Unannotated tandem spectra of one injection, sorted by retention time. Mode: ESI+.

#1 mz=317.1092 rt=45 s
++++ (above 50% of base peak) | 83.034, 84.961, 118.075, 131.952, 140.050
+++ (20-50%) | 54.036, 72.936, 132.055, 141.026, 145.089

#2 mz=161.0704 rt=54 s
++++ (above 50% of base peak) | 65.030
+++ (20-50%) | 52.018, 63.016, 66.035, 74.004
++ (5-20%) | 51.013, 53.031, 54.025, 102.029, 103.034

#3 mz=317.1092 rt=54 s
++++ (above 50% of base peak) | 77.026, 121.005, 206.052
+++ (20-50%) | 55.010, 59.041, 102.015, 131.039, 132.047, 181.056, 182.056

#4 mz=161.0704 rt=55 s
++++ (above 50% of base peak) | 51.016, 52.009, 53.030, 63.015, 65.029
+++ (20-50%) | 62.006, 75.013, 78.023, 102.021, 116.036

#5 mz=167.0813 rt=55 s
++++ (above 50% of base peak) | 54.026
+++ (20-50%) | 51.016, 53.030, 65.029, 81.032
++ (5-20%) | 50.006, 68.043, 80.039, 88.021, 89.024

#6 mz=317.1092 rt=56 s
++++ (above 50% of base peak) | 67.039, 115.028, 168.030, 169.041
+++ (20-50%) | 51.009, 81.014, 96.044, 154.029, 174.008, 182.044

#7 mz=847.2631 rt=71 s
++++ (above 50% of base peak) | 159.036, 229.032, 271.041, 417.070
+++ (20-50%) | 253.030, 281.020, 418.075
++ (5-20%) | 255.045, 281.033, 400.049

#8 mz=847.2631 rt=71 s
++++ (above 50% of base peak) | 229.032, 271.037, 417.073
+++ (20-50%) | 159.033, 253.030, 272.041, 281.017, 418.071
++ (5-20%) | 169.020, 400.044

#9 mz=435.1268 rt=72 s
++++ (above 50% of base peak) | 56.043, 65.029, 93.037, 146.043
+++ (20-50%) | 70.058, 120.028, 131.056, 145.034, 184.995, 201.074

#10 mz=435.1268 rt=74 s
++++ (above 50% of base peak) | 74.997, 85.065, 130.062, 132.042, 141.064, 147.055, 156.992, 180.077, 203.085, 227.038

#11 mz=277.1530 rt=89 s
++++ (above 50% of base peak) | 77.030, 130.050
++ (5-20%) | 78.033, 89.029, 103.041, 115.039, 118.049, 128.032, 131.055, 143.054

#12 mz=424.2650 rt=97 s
++++ (above 50% of base peak) | 68.047, 72.083, 91.061, 115.060, 124.080, 128.055, 130.071, 142.069, 158.098, 179.063

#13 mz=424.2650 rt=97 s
++++ (above 50% of base peak) | 55.032, 57.008, 91.017, 92.015, 95.044, 115.004, 120.028, 120.980, 126.997, 153.998

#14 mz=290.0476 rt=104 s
++++ (above 50% of base peak) | 77.008
+++ (20-50%) | 89.002, 100.998, 104.991, 127.002
++ (5-20%) | 51.002, 103.010, 103.981, 128.005, 154.009

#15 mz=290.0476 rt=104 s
++++ (above 50% of base peak) | 77.007, 89.003
+++ (20-50%) | 104.990, 128.009
++ (5-20%) | 78.012, 84.937, 90.001, 100.997, 127.004, 181.984

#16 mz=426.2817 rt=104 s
++++ (above 50% of base peak) | 55.032, 91.018
+++ (20-50%) | 79.021, 80.015, 81.032, 83.027, 84.007, 105.023, 183.023, 270.054

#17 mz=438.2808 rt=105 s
++++ (above 50% of base peak) | 59.025, 69.040, 77.004, 79.019, 80.021, 105.025, 109.019, 134.001, 158.013, 166.990

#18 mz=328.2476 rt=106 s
++++ (above 50% of base peak) | 55.031, 60.021
+++ (20-50%) | 81.036
++ (5-20%) | 53.017, 57.047, 61.022, 67.027, 70.003, 77.004, 93.030

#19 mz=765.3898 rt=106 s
++++ (above 50% of base peak) | 109.974, 172.001, 288.039, 380.062
+++ (20-50%) | 84.993, 148.003, 205.021, 229.981, 339.021, 382.063

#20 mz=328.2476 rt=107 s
++++ (above 50% of base peak) | 55.065, 60.056
++ (5-20%) | 61.060, 67.067, 69.082, 77.052, 81.084, 93.087, 108.103
+ (below 5%) | 74.072

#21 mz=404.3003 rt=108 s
++++ (above 50% of base peak) | 60.055
+++ (20-50%) | 55.064
++ (5-20%) | 67.065, 69.083, 79.067, 80.074, 81.083, 83.099, 88.053, 95.103

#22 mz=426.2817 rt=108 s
++++ (above 50% of base peak) | 55.063, 81.083
+++ (20-50%) | 57.078, 69.046, 69.084, 128.051, 151.077, 282.154
++ (5-20%) | 53.045, 152.093

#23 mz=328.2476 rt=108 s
++++ (above 50% of base peak) | 55.064, 60.055
+++ (20-50%) | 79.066
++ (5-20%) | 56.067, 67.066, 69.081, 77.053, 81.084, 91.071, 92.073

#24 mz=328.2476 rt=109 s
++++ (above 50% of base peak) | 55.064, 60.056
+++ (20-50%) | 67.067, 81.082
++ (5-20%) | 51.034, 57.079, 69.084, 70.042, 77.052, 91.071

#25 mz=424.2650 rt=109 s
++++ (above 50% of base peak) | 70.069, 84.046, 118.068, 205.082, 221.065, 392.185
+++ (20-50%) | 81.067, 87.041, 120.059, 167.048

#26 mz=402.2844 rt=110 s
++++ (above 50% of base peak) | 60.020
+++ (20-50%) | 55.032, 67.026
++ (5-20%) | 57.046, 69.041, 77.007, 79.021, 81.036, 88.002, 95.045

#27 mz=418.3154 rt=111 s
++++ (above 50% of base peak) | 56.046, 74.056
+++ (20-50%) | 55.051
++ (5-20%) | 57.029, 67.050, 79.050, 81.064, 93.062, 95.077, 102.048

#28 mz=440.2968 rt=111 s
++++ (above 50% of base peak) | 55.051, 56.045, 83.056, 84.039, 114.050
+++ (20-50%) | 57.065, 67.049, 144.069, 149.093, 205.063

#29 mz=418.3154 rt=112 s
++++ (above 50% of base peak) | 56.045, 74.054
+++ (20-50%) | 55.049
++ (5-20%) | 60.040, 67.048, 69.064, 79.048, 80.052, 81.063, 95.077

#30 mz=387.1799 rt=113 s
++++ (above 50% of base peak) | 105.056
+++ (20-50%) | 77.030, 79.044, 103.041
++ (5-20%) | 91.043, 106.061
+ (below 5%) | 51.017, 55.009, 60.036, 104.045

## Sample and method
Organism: Antarctic bacteria
Acquired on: Agilent QTOF
Study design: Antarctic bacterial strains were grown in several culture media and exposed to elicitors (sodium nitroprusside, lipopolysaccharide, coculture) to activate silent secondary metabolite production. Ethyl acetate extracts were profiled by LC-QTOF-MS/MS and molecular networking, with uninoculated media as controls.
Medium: M2
Title: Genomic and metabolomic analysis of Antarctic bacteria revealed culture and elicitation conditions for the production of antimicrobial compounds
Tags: Metabolome, Antarctic, Bacteria
Repository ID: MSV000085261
